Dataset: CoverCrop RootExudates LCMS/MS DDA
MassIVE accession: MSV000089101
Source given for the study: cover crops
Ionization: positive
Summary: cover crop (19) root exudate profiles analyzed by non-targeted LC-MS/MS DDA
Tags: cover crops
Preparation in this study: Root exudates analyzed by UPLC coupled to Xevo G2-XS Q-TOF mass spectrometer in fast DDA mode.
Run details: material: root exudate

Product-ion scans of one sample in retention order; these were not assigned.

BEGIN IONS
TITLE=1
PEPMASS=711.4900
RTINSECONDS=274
210.150 16
227.186 25
302.080 23
325.067 18
341.239 16
353.092 19
461.245 15
467.327 22
486.135 17
567.442 20
581.384 26
592.819 22
646.695 18
652.795 15
667.403 15
668.218 16
693.466 23
693.492 100
694.352 15
694.475 50
695.204 20
695.328 27
END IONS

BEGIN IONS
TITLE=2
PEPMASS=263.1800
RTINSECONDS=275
81.044 36
99.057 8
105.036 7
113.059 4
115.009 6
119.088 3
125.036 4
130.046 6
134.100 3
136.079 3
146.110 3
151.039 4
160.117 4
163.123 100
163.134 26
164.128 9
167.042 3
176.083 3
181.137 16
182.139 9
246.183 5
263.178 6
END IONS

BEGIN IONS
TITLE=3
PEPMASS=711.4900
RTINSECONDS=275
210.157 13
229.165 11
275.193 13
341.246 33
355.230 14
435.316 10
447.131 17
455.363 13
470.096 22
470.371 17
470.388 17
471.358 18
567.401 12
567.417 13
577.367 10
580.418 27
581.409 39
645.199 11
676.497 15
693.489 100
694.467 21
694.496 87
END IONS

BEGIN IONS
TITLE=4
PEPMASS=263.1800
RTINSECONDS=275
81.044 21
81.050 18
83.092 4
99.052 5
99.059 3
108.856 5
133.071 4
133.103 3
163.123 100
163.130 47
164.128 18
181.133 21
218.193 6
223.053 5
END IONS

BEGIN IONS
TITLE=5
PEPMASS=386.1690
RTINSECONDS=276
50.945 7
83.088 10
89.062 9
100.114 42
100.120 21
147.048 23
149.022 59
149.030 18
181.052 17
203.150 9
224.142 8
225.104 9
241.088 15
251.074 28
252.065 9
265.090 15
269.082 100
270.079 8
287.093 15
297.233 9
329.161 8
386.166 7
END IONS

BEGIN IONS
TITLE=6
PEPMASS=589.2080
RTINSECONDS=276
140.068 43
237.131 31
267.138 39
275.090 31
276.142 43
311.175 85
311.188 100
365.958 80
388.043 42
393.113 64
406.069 32
414.080 36
433.214 62
468.860 48
480.691 43
483.087 39
498.358 43
520.173 49
520.937 46
548.330 50
571.274 33
573.375 32
END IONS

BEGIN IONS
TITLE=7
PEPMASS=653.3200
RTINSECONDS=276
151.035 73
237.181 54
287.069 85
294.216 63
311.244 77
321.048 56
355.181 48
364.210 73
365.191 90
384.160 52
393.285 96
406.203 54
434.925 58
447.074 64
455.309 54
566.407 50
610.251 100
610.363 83
613.381 79
618.290 94
632.246 50
644.410 85
END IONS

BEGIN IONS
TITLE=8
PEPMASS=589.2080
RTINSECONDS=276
132.100 40
162.069 34
202.073 30
241.120 31
274.087 30
300.146 26
311.171 38
311.186 100
323.206 28
336.270 34
349.053 49
365.658 54
405.967 41
415.165 34
417.250 30
435.715 36
438.047 30
471.097 26
490.159 46
501.850 40
511.324 27
530.982 28
END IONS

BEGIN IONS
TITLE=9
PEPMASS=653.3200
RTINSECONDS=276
103.040 32
184.066 28
193.162 27
256.078 36
263.170 30
323.148 42
365.196 84
366.207 27
375.157 43
375.223 40
406.109 29
410.099 30
423.265 38
458.316 40
494.263 43
507.306 45
522.182 65
532.276 31
543.683 42
572.785 100
580.416 29
614.160 30
END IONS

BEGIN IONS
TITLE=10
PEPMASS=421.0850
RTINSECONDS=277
107.053 19
203.037 17
215.054 85
225.020 19
227.053 19
240.142 25
247.052 18
247.066 25
265.121 27
287.080 18
293.161 20
303.151 24
304.163 23
305.104 78
306.103 19
306.193 27
306.220 23
322.252 20
331.120 19
360.068 17
363.069 100
364.066 34
END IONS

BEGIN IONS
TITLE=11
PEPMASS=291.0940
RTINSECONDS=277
91.054 68
108.088 25
109.098 35
109.103 95
110.104 23
111.078 28
111.090 28
119.086 28
123.083 27
123.093 33
127.059 23
133.101 32
135.117 36
137.095 100
137.101 45
138.104 57
138.117 26
147.117 29
149.134 31
187.072 31
200.164 33
210.094 23
END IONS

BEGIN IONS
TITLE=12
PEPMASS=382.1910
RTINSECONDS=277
119.090 44
121.102 54
147.114 92
147.124 100
148.122 25
156.078 30
161.057 23
165.125 25
166.134 27
170.013 21
181.089 28
193.122 88
194.129 23
205.233 25
208.112 21
210.117 21
219.086 28
291.070 25
296.910 22
301.181 32
365.193 100
365.245 23
END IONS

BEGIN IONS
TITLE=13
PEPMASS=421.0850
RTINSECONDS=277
111.049 22
149.030 43
189.159 34
198.083 29
200.130 41
207.081 46
215.052 64
215.070 32
247.061 100
249.079 37
258.157 27
266.149 46
267.128 25
268.218 24
305.095 40
305.109 92
322.042 26
322.244 30
357.090 36
361.160 21
403.107 29
404.105 24
END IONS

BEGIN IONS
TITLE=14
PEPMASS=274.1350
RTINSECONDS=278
70.036 10
81.077 9
88.040 16
91.059 9
98.023 100
99.029 10
116.039 33
119.083 9
119.090 10
120.087 14
121.065 10
128.071 20
134.098 21
156.069 11
170.127 14
173.125 11
174.118 16
175.156 10
192.111 21
192.943 11
228.116 11
257.219 10
END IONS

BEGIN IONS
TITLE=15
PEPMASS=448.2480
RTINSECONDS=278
125.071 32
176.144 38
186.119 36
231.088 46
265.098 28
268.232 100
274.150 39
287.059 39
295.228 50
317.075 39
327.106 32
345.094 31
348.145 31
348.235 27
365.115 26
430.218 53
431.265 34
END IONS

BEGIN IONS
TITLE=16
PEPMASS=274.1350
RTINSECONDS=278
72.043 10
83.085 11
83.088 20
97.065 11
98.025 100
99.049 12
105.071 17
107.059 17
109.032 9
129.069 23
150.103 17
151.052 8
154.085 8
159.087 15
170.115 12
174.015 8
188.134 24
192.099 16
201.025 14
213.061 12
235.081 9
239.147 15
END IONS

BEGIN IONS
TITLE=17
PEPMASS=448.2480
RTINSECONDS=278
110.054 33
143.070 27
147.122 24
158.123 27
188.096 26
198.039 27
207.063 35
208.037 43
215.110 38
230.087 38
249.125 44
268.710 62
305.131 25
315.064 36
323.276 32
328.989 28
357.076 100
365.128 41
385.068 31
389.236 74
402.174 26
403.169 25
END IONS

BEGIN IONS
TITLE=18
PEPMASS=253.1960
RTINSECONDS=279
83.088 16
107.083 3
109.100 5
112.112 100
113.114 9
115.059 6
126.057 4
128.060 5
142.124 56
152.983 7
154.121 12
161.098 9
171.151 9
179.078 5
180.178 3
189.068 3
216.164 4
223.115 3
236.146 9
236.156 3
237.156 3
END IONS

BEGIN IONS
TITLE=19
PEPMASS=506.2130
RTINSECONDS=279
133.084 30
209.080 25
220.079 100
261.038 38
277.112 26
306.182 59
343.118 44
354.124 56
366.656 46
371.105 39
378.874 25
381.148 34
385.049 35
389.133 32
411.176 25
419.682 38
435.337 28
445.238 29
449.208 32
449.233 28
477.343 29
488.318 30
END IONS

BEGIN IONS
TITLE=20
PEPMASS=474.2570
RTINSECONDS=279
87.045 20
89.059 13
90.068 9
104.070 9
129.097 8
133.087 24
133.107 19
156.070 13
189.076 11
192.092 9
275.195 8
287.085 11
294.101 8
349.131 11
353.103 100
384.207 8
390.192 10
396.136 11
417.218 8
417.250 12
439.279 8
465.287 17
END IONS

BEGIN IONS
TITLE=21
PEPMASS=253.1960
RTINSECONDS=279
83.086 20
91.055 4
101.055 4
101.115 3
105.074 8
112.113 100
113.115 6
132.055 5
133.110 4
135.080 5
142.120 7
142.127 18
153.081 9
154.121 4
161.108 3
166.076 4
171.005 4
179.132 5
190.082 3
211.890 4
212.104 6
225.127 6
END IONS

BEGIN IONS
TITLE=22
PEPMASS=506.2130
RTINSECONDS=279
114.095 67
152.051 49
220.045 53
280.170 47
292.961 49
317.015 57
318.202 64
319.124 44
337.129 90
353.099 53
359.706 51
369.080 59
371.096 53
403.124 60
403.138 50
404.234 63
411.036 51
415.137 67
435.340 77
444.207 46
463.333 100
491.215 73
END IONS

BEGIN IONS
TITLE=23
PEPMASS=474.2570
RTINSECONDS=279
103.038 7
133.087 5
197.092 5
197.143 7
255.171 6
259.104 5
279.065 5
288.180 5
297.087 6
305.190 5
334.118 6
339.223 6
353.101 100
354.117 6
376.243 6
380.189 8
385.200 5
394.299 6
425.720 7
434.053 6
452.282 5
456.326 7
END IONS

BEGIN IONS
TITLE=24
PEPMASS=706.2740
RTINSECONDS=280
175.116 6
203.075 8
221.090 16
259.130 8
269.091 100
269.108 16
270.092 13
288.116 6
365.194 10
374.218 10
423.173 14
424.097 7
441.180 26
442.130 7
442.178 8
486.178 7
486.212 15
487.218 19
497.146 10
514.975 7
617.259 6
657.700 7
END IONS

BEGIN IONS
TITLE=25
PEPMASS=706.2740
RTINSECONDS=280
70.084 10
89.068 18
203.079 40
211.172 10
221.089 23
269.091 51
269.099 100
270.098 21
299.164 13
350.157 19
424.179 10
433.154 22
441.166 17
441.191 60
532.173 12
534.194 15
539.308 16
580.043 12
627.305 13
635.320 16
651.275 11
662.323 18
END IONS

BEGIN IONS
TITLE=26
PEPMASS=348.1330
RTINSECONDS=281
88.041 3
105.074 5
114.091 4
121.066 4
134.035 4
159.100 4
171.062 3
173.049 3
187.918 5
203.031 4
207.151 3
236.097 3
249.129 4
269.092 10
291.097 4
291.122 100
307.153 9
END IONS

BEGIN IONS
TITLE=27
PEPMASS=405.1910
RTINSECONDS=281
112.108 17
114.092 19
162.120 19
164.084 22
182.155 19
190.130 19
205.060 27
210.127 22
220.085 22
224.051 19
250.154 34
261.183 17
295.238 24
307.144 28
318.038 17
340.288 20
346.097 18
347.200 32
347.212 35
348.211 23
365.194 100
387.105 26
END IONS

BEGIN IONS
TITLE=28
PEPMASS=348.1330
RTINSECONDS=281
83.052 3
95.020 8
97.069 4
121.030 5
124.051 3
137.079 4
138.088 5
149.135 4
167.059 3
213.165 6
217.096 3
235.061 4
245.071 4
256.198 4
260.152 4
291.124 100
291.189 4
307.156 17
321.091 5
331.094 5
331.173 5
331.207 5
END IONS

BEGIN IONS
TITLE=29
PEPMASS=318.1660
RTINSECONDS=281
73.025 30
73.037 27
80.054 22
84.043 30
89.059 100
98.102 39
131.055 46
132.985 19
137.065 35
137.076 27
148.121 25
167.074 19
172.003 34
184.074 19
206.077 25
214.133 22
229.123 20
258.198 22
272.135 28
278.062 22
300.194 25
300.212 51
END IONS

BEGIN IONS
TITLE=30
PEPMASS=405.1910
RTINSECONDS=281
86.102 22
114.090 40
185.043 19
196.129 24
202.075 27
206.133 32
210.146 25
211.107 30
229.114 29
288.068 27
305.090 37
306.031 23
331.207 27
334.143 20
347.211 80
347.229 25
361.161 21
365.198 100
365.209 43
369.178 20
387.180 19
388.226 47
END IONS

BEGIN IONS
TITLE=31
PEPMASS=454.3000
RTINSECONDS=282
196.133 11
212.177 5
214.141 6
214.149 7
241.192 100
242.194 10
END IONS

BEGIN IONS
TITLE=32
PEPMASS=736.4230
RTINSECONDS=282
89.058 12
89.064 7
111.043 9
133.086 39
133.092 21
151.096 5
155.067 14
177.113 28
239.158 5
264.128 5
264.167 6
303.081 5
314.172 6
331.176 6
344.115 5
365.191 5
454.074 5
496.135 5
620.081 10
719.408 100
720.421 16
736.418 20
END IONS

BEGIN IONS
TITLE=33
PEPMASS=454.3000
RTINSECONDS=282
191.931 4
196.134 6
214.144 16
214.153 6
241.192 100
242.191 11
397.180 3
454.295 5
END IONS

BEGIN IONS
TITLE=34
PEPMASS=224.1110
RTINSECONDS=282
77.043 14
95.085 15
96.941 12
97.971 100
99.043 32
107.085 29
109.067 23
119.085 14
121.078 16
123.079 13
123.113 12
142.908 12
151.118 13
167.057 15
167.076 13
181.092 24
196.117 52
197.089 21
197.128 17
208.126 12
222.127 12
224.113 31
END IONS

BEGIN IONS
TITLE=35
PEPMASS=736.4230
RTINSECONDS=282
89.056 13
99.049 7
133.086 60
155.066 8
155.080 7
177.117 17
217.110 8
221.142 8
261.139 9
305.170 9
331.180 10
375.213 14
393.214 15
437.242 10
463.266 12
479.276 11
540.706 14
631.999 9
719.404 100
719.439 30
720.420 48
736.422 46
END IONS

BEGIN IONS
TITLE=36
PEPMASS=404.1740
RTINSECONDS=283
135.044 57
137.063 58
182.166 47
186.113 36
191.076 43
196.175 75
210.155 36
225.137 39
242.131 52
261.167 47
262.243 66
263.082 43
278.166 50
283.119 41
314.191 37
321.194 40
328.868 39
344.180 43
344.198 100
365.194 47
377.161 47
386.274 49
END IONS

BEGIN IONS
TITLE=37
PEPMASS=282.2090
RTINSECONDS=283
83.090 6
112.115 29
156.139 5
172.078 3
200.071 100
201.076 13
END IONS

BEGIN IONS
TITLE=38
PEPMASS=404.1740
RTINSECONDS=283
97.086 37
99.010 42
100.113 48
114.058 56
132.985 41
139.058 64
148.116 55
155.132 67
196.178 81
232.140 37
243.119 48
273.079 72
295.073 42
298.130 37
308.819 45
313.093 100
315.145 62
324.143 48
326.277 47
330.214 39
333.206 83
345.188 69
END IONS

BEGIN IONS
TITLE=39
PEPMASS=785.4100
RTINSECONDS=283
324.103 2
337.092 2
341.207 2
347.163 1
369.250 3
393.803 2
396.150 2
410.257 8
448.269 4
457.161 2
475.151 3
476.218 2
503.155 2
508.132 1
515.221 2
590.974 9
610.271 5
624.828 2
659.392 2
666.378 2
738.389 1
785.417 100
END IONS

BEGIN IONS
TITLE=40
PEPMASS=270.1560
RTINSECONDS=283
72.085 5
114.099 5
130.088 6
159.038 4
171.121 3
185.104 4
198.124 12
198.136 5
211.083 4
212.135 20
212.147 42
213.153 100
214.159 12
215.115 4
224.109 7
224.119 8
242.148 4
252.179 4
253.175 4
256.133 6
END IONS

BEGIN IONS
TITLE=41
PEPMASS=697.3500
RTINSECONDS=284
189.150 95
233.134 44
237.028 45
262.113 93
275.094 51
285.113 58
395.830 44
450.198 44
497.148 75
498.083 100
511.250 55
531.244 49
553.109 87
561.856 53
609.167 95
648.754 62
652.651 47
653.830 45
662.346 49
670.278 47
679.347 67
680.463 80
END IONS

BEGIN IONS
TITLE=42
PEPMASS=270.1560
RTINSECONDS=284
79.053 5
81.076 5
93.071 8
96.085 7
98.104 8
100.041 6
100.118 5
109.102 6
114.088 22
131.094 6
177.058 6
186.129 5
198.129 11
198.139 7
212.135 10
212.144 31
212.155 11
213.153 100
214.156 5
224.110 7
229.095 6
252.179 7
END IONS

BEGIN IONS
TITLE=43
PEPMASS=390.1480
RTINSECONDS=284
155.123 33
168.109 36
177.065 32
187.024 59
194.103 33
195.121 80
202.094 35
212.170 53
234.209 100
261.157 54
263.144 48
264.093 57
271.073 36
277.166 47
289.155 90
290.858 47
303.221 37
306.086 41
309.185 38
330.834 48
331.125 43
349.236 42
END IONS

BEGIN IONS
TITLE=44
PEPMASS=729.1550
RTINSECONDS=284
184.083 5
287.049 4
385.171 6
423.263 8
477.093 16
477.110 20
478.116 5
478.129 5
504.195 5
535.191 5
553.278 9
558.309 5
571.156 4
603.136 100
604.141 31
631.135 5
679.212 5
700.310 5
703.364 6
711.406 5
715.578 6
721.294 5
END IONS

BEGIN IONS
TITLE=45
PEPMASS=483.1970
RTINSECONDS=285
95.056 11
115.092 9
209.082 11
253.043 8
277.155 8
281.155 10
287.215 14
321.105 10
337.185 10
373.193 12
379.228 11
397.207 18
397.220 10
403.097 8
421.219 9
438.314 10
439.231 100
439.250 15
440.224 8
440.236 30
465.175 13
475.197 14
END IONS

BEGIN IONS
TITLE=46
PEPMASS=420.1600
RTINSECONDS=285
100.116 8
120.091 12
123.123 8
149.030 9
168.061 9
183.157 9
207.066 13
209.175 10
211.040 11
215.058 37
224.136 12
247.045 9
248.160 11
265.107 16
273.099 17
292.103 9
294.130 9
305.116 13
360.178 100
361.182 13
363.063 18
403.174 9
END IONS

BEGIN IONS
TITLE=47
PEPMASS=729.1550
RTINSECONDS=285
173.100 2
219.099 2
387.135 2
434.062 2
477.092 5
492.212 2
511.624 2
522.621 2
526.545 3
553.226 2
569.062 2
574.289 2
580.210 2
602.551 3
603.095 2
603.130 22
604.133 6
648.270 2
657.391 4
710.260 2
711.119 2
729.164 100
END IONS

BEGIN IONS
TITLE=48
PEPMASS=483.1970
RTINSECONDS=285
98.098 9
110.071 9
140.046 10
140.067 9
149.138 20
156.088 22
158.081 9
169.111 12
223.103 9
258.150 12
271.037 21
305.195 11
325.696 9
382.134 15
384.053 13
404.271 14
438.309 13
439.215 22
439.237 100
440.234 13
466.263 12
466.293 15
END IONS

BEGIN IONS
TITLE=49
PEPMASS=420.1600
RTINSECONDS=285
149.018 8
178.124 7
183.050 12
209.055 8
215.057 13
228.165 7
238.171 7
247.048 7
265.109 8
287.016 7
305.101 8
320.159 7
320.183 8
333.129 15
360.180 100
360.201 18
361.182 17
363.061 18
381.203 9
402.263 9
403.101 10
404.222 8
END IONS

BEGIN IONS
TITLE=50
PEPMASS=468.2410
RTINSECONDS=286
182.155 14
184.073 100
210.152 18
211.151 18
244.210 38
251.096 13
275.082 11
290.152 13
320.043 20
324.746 21
325.108 19
340.179 11
340.280 19
353.161 17
372.173 16
401.098 18
411.191 17
411.206 29
411.222 15
450.228 13
453.349 13
468.245 17
END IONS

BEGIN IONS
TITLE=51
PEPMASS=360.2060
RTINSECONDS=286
79.060 29
107.087 64
108.093 27
153.093 35
159.120 30
161.132 65
173.142 27
179.111 32
187.111 40
189.133 42
191.114 24
201.179 29
205.120 100
207.140 61
218.077 23
233.121 80
241.125 23
243.173 53
271.161 28
271.174 42
289.216 24
342.168 35
END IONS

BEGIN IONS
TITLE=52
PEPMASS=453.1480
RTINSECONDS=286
69.074 54
104.106 34
114.093 42
141.069 29
149.024 43
163.044 28
180.067 40
201.168 30
212.046 30
215.107 33
225.201 35
237.136 30
251.129 36
254.212 40
320.191 55
321.202 35
327.137 56
328.147 46
371.120 39
390.164 38
413.184 100
417.288 39
END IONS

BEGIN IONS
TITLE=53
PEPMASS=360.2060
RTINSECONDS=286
107.093 36
109.112 17
116.073 17
143.095 31
177.100 24
187.125 22
205.122 60
205.129 19
207.142 18
215.110 24
233.116 16
233.128 19
234.133 16
239.153 18
243.169 25
243.181 58
271.170 100
274.201 21
318.088 21
342.165 17
343.177 16
360.211 33
END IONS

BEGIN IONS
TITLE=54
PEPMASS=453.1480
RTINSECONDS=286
100.109 55
110.064 71
149.030 49
162.916 62
166.124 69
199.095 58
205.087 55
210.033 89
217.104 65
236.013 82
241.194 68
245.189 62
254.032 100
254.105 71
292.166 100
293.184 83
305.069 58
320.171 82
327.152 96
365.115 68
372.135 82
408.225 63
END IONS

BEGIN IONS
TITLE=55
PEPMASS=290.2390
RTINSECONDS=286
83.091 9
88.076 12
102.091 6
102.100 7
105.037 4
106.085 14
112.120 5
118.089 19
119.088 5
131.087 5
148.123 4
191.117 6
196.120 5
199.093 7
203.077 6
205.137 5
208.129 5
254.194 4
254.253 15
272.259 100
273.269 13
274.220 8
END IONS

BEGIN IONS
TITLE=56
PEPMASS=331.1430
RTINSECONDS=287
86.101 21
95.091 19
116.064 27
121.099 23
123.056 23
137.024 100
137.037 41
163.041 22
179.073 35
203.031 48
213.067 26
214.097 19
214.172 22
243.072 23
259.148 22
273.160 28
273.169 29
281.050 20
286.219 22
308.239 26
313.073 63
314.211 19
END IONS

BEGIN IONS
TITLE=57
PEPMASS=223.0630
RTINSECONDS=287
56.945 10
77.040 9
78.950 7
91.057 13
96.934 11
96.940 18
97.973 100
100.932 12
100.940 7
117.023 10
117.061 22
137.954 7
137.968 14
139.029 7
140.995 8
147.007 10
162.013 9
164.003 8
165.041 16
177.101 11
194.102 9
205.058 7
END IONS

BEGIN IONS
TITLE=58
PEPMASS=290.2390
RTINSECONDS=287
70.071 6
88.077 6
102.097 17
106.084 8
106.093 12
135.060 6
144.109 12
148.058 7
161.058 6
167.033 9
173.089 6
208.130 14
209.126 8
209.170 7
216.111 7
228.231 6
228.248 7
233.135 6
254.244 14
254.256 14
272.261 100
273.261 8
END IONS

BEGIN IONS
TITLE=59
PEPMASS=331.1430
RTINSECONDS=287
137.022 100
137.030 53
162.060 24
175.045 16
177.062 19
198.087 19
203.037 44
208.113 18
214.164 17
243.063 36
244.051 16
250.112 40
253.056 16
254.062 15
259.148 15
269.075 21
270.052 15
273.165 36
280.038 15
281.046 19
313.074 34
331.140 21
END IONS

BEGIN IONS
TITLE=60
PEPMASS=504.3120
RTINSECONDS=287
89.059 43
89.065 22
133.084 32
133.090 100
155.119 17
175.122 17
177.115 46
183.050 17
187.136 33
208.059 12
215.000 16
261.215 12
283.183 13
353.099 40
371.234 13
383.130 18
394.234 11
468.299 12
469.227 12
475.321 15
487.278 12
487.305 12
END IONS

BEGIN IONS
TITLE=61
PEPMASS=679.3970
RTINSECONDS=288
89.060 54
90.070 11
132.075 7
133.086 100
133.096 14
134.090 6
145.108 9
175.094 6
175.101 8
177.112 26
177.119 15
195.065 6
221.136 10
365.202 7
425.305 6
434.140 5
458.202 5
548.752 17
549.452 7
644.346 6
661.495 13
679.391 15
END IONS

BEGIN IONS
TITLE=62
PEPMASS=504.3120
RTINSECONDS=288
89.054 24
89.060 45
89.065 42
99.080 18
133.086 100
177.105 19
177.116 21
178.129 11
187.132 32
195.129 13
202.089 9
206.085 11
207.065 10
283.174 15
291.234 9
353.096 27
391.066 11
425.038 14
433.271 32
468.178 10
482.402 16
487.311 14
END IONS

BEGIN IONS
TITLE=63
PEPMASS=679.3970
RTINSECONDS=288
73.066 4
87.043 6
87.052 4
89.060 52
99.043 4
131.072 7
133.086 100
175.096 6
177.112 40
178.114 6
221.141 8
224.164 4
290.120 5
369.110 3
393.234 13
435.067 3
471.717 8
518.230 4
582.320 3
621.377 4
632.297 5
662.216 3
END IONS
